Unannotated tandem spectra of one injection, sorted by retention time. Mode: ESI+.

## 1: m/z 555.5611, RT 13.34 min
(135.0919,39);(152.1335,26);(192.1581,20);(304.2846,32);(316.2869,37);(317.2832,36);(319.3036,48);(321.3291,17);(331.3073,45);(332.3197,22)
(333.3278,43);(334.3322,37);(345.3369,16);(346.3392,23);(359.3419,16);(373.3485,28);(374.3580,19);(388.3786,18);(485.4702,20);(533.8633,23)
(555.5600,999)

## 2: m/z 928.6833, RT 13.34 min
(228.1857,64);(259.0963,115);(269.1660,72);(277.1013,89);(287.0973,93);(288.1407,91);(305.1012,91);(323.1144,232);(324.1172,103);(341.1258,87)
(362.1642,59);(756.5325,87);(759.5059,66);(819.5303,69);(820.5270,67);(868.6508,60);(869.6736,59);(871.6349,100);(872.6096,127);(925.6871,67)
(926.6656,159);(928.6835,999)

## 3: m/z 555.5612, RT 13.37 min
(135.0885,21);(220.0941,30);(302.2989,26);(304.2849,19);(305.2986,39);(318.3051,48);(319.3090,19);(331.3112,26);(333.3289,109);(345.3266,21)
(346.3351,26);(360.3445,25);(415.3998,21);(457.4529,23);(473.3590,20);(552.2805,28);(552.6428,49);(553.2906,39);(553.3723,28);(555.5627,999)

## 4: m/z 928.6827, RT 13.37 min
(261.1113,103);(277.1120,153);(288.1541,87);(289.1002,74);(299.1548,80);(305.1043,185);(323.1169,180);(324.1145,138);(325.1225,106);(341.1142,87)
(362.1632,101);(453.2476,78);(759.5022,106);(816.5531,123);(819.5048,80);(868.6660,160);(869.6772,130);(871.6274,159);(872.6309,101);(873.5994,83)
(926.6674,256);(928.6838,999)

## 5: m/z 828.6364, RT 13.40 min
(235.1006,221);(267.0881,108);(394.2073,134);(589.3341,108);(607.3323,160);(608.3403,134);(609.3652,127);(719.4681,999);(720.4689,362);(825.5457,110)
(826.1223,103);(826.5325,132);(826.6285,179);(828.6418,141)

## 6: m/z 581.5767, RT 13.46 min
(135.0930,30);(316.2879,28);(331.3011,29);(359.3592,39);(371.3213,46);(441.4268,31);(581.5802,999)

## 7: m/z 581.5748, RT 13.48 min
(317.2971,27);(331.3085,31);(359.3449,66);(385.3599,25);(441.4224,25);(483.4787,25);(511.4983,29);(525.5135,30);(581.5753,999)

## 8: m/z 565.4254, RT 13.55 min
(160.1124,38);(282.2753,70);(283.2714,29);(299.3112,27);(310.3067,70);(458.4420,41);(562.4014,59);(563.3369,39);(565.4255,999)

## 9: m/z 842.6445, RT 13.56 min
(279.0922,214);(280.0879,154);(303.2138,239);(322.7126,255);(561.3416,307);(571.3920,182);(572.8985,182);(574.4030,210);(616.4042,255);(618.3950,226)
(622.3651,170);(730.5260,230);(733.4818,627);(734.4972,243);(735.4997,222);(785.5937,465);(786.6271,230);(787.6038,166);(840.5635,170);(840.6278,287)
(842.6417,999)

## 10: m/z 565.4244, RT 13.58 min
(282.2853,64);(310.3036,43);(562.3947,43);(563.3824,83);(565.4236,999)

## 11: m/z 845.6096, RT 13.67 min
(207.0985,57);(217.0851,33);(235.0987,35);(251.0889,40);(261.0707,23);(279.0867,137);(280.0917,35);(297.0972,75);(305.1725,17);(449.2129,18)
(561.3405,40);(621.3619,21);(673.4678,65);(674.4682,30);(675.4705,19);(733.4832,77);(734.4921,29);(785.5925,125);(786.5865,49);(842.6464,126)
(843.6470,66);(845.6092,999)

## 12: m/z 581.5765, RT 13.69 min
(107.0613,8);(121.0741,9);(149.1074,7);(316.2869,23);(317.2896,11);(330.3072,10);(331.3075,31);(332.3123,15);(344.3169,24);(345.3134,9)
(359.3387,30);(360.3483,8);(372.3537,8);(385.3524,7);(399.3752,13);(413.3789,7);(427.4011,8);(441.4185,9);(469.4547,7);(497.4792,7)
(526.4974,8);(581.5739,999)

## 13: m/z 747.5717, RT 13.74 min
(409.1809,47);(521.3073,112);(523.3214,69);(524.3291,59);(633.4311,101);(634.4195,48);(635.4524,222);(636.4609,172);(693.3224,47);(709.3768,343)
(709.4518,48);(710.3774,114);(711.3805,141);(711.6830,69);(743.5853,62);(744.5826,123);(745.5580,292);(747.5770,999)

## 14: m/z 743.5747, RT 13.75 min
(273.1888,301);(521.3024,336);(522.3015,231);(523.3113,316);(633.4283,527);(634.4473,457);(634.5001,296);(635.4449,427);(636.4604,402);(743.5752,999)

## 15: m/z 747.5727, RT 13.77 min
(411.2024,26);(505.3213,26);(522.3148,34);(523.3228,116);(524.3170,52);(525.3223,26);(604.4310,40);(633.4358,59);(635.4440,263);(636.4446,173)
(637.4490,36);(709.3816,116);(710.3795,62);(711.3730,57);(744.5829,34);(745.0333,40);(745.5647,155);(745.6976,52);(747.5757,999)

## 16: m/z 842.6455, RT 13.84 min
(205.0878,132);(207.1034,147);(217.0887,125);(233.0820,222);(235.1013,122);(246.2125,115);(261.0782,229);(279.0880,999);(280.0922,168);(297.0996,500)
(418.2971,118);(449.2106,197);(477.3181,117);(493.3239,110);(561.3426,118);(621.3732,117);(673.4664,302);(674.4673,185);(733.4844,424);(785.6031,382)
(786.5929,324);(840.6393,195)

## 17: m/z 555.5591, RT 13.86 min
(204.1694,47);(331.3150,86);(333.3254,53);(334.3227,48);(345.3223,126);(359.3360,51);(552.3100,42);(553.2838,49);(553.5616,43);(555.5602,999)

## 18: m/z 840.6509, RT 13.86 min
(189.0897,73);(205.0891,131);(215.0769,97);(233.0803,200);(234.0913,79);(235.0962,120);(261.0734,276);(269.1107,95);(279.0863,999);(297.0978,530)
(298.1014,116);(409.2286,92);(477.3133,71);(561.3378,103);(653.4854,74);(673.4578,170);(733.4785,312);(734.5231,71);(765.6038,105);(785.5948,204)
(786.5973,155);(838.5632,86)

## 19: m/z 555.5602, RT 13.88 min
(333.3274,52);(345.3205,47);(359.3499,45);(553.2850,59);(553.5448,52);(555.5618,999)

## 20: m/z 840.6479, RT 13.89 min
(177.0862,115);(205.0899,111);(207.1067,117);(219.0693,93);(233.0827,147);(235.1043,161);(251.0893,305);(261.0787,309);(279.0859,999);(280.0892,349)
(297.0974,616);(298.0944,149);(417.2923,139);(561.3380,125);(621.3608,161);(673.4581,214);(733.4857,188);(734.4705,93);(785.5856,331);(786.5925,129)

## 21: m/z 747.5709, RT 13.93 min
(184.0713,46);(459.3109,86);(503.2955,50);(516.2332,73);(521.3000,102);(522.3082,46);(523.3303,77);(633.4305,243);(634.4319,161);(635.4498,138)
(636.4526,125);(709.3746,233);(710.3814,105);(711.3755,70);(744.9687,50);(745.5555,694);(746.0348,99);(747.5701,999)

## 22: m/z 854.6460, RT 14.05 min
(414.0765,43);(500.2598,45);(575.3738,45);(581.5745,32);(630.4117,60);(742.5231,250);(743.5244,66);(744.6075,26);(851.5494,33);(851.6172,31)
(852.7054,29);(854.6494,999)

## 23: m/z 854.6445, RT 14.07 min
(122.0988,53);(388.1319,35);(518.2742,52);(613.3913,31);(630.3950,33);(631.4033,28);(674.5062,47);(742.5259,186);(743.5242,47);(767.4561,42)
(852.6662,42);(852.7037,56);(854.6492,999)

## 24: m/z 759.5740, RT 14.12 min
(122.0966,22);(184.0723,20);(325.2025,21);(405.1956,33);(423.2046,28);(517.3138,43);(535.3228,98);(536.3333,72);(647.4501,268);(648.4512,98)
(649.4560,38);(756.0634,18);(757.5500,29);(757.6243,39);(759.5755,999)

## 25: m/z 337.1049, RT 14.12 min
(106.0636,81);(129.9828,63);(293.1700,70);(335.1718,92);(335.2196,69);(335.2972,52);(337.1055,999)

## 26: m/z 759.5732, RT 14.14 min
(136.0914,10);(276.1516,10);(300.8873,11);(405.1898,7);(423.1974,28);(424.1977,8);(517.3118,27);(535.3225,82);(536.3303,35);(548.4424,11)
(646.6976,10);(647.4514,292);(648.4496,90);(648.8416,11);(649.4498,17);(650.4670,8);(755.6039,9);(756.6053,12);(757.3931,7);(757.5491,13)
(757.6242,8);(759.5751,999)

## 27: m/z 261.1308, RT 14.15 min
(169.0403,46);(189.0976,72);(189.1387,55);(193.1613,66);(234.1278,88);(248.1269,100);(259.1233,72);(259.2066,44);(261.1324,999)

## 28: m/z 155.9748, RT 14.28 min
(94.8822,67);(98.9746,117);(111.9851,221);(113.9442,61);(113.9624,162);(114.9484,193);(115.9625,208);(116.9716,191);(124.9580,72);(131.9637,170)
(132.9586,999);(134.9579,54);(140.9595,53);(141.9593,50);(142.9550,216);(149.9736,61);(150.9674,294);(151.9708,65);(152.9675,125);(155.9753,244)

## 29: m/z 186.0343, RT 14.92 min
(101.0161,87);(102.9974,134);(121.0064,147);(122.0109,45);(139.0184,77);(145.0082,446);(146.0167,66);(161.9454,56);(163.0183,999);(164.0256,68)
(181.0305,155);(184.1032,60);(186.0359,44)

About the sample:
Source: Tunicata
Instrument: Bruker Maxis qTOF
Preparation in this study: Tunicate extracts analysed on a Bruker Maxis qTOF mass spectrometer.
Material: tunicate extract
Method: Bruker Maxis qTOF
Setting: South Africa marine collection
Project: South African Tunicate Collection
Keywords: Tunicates
Accession: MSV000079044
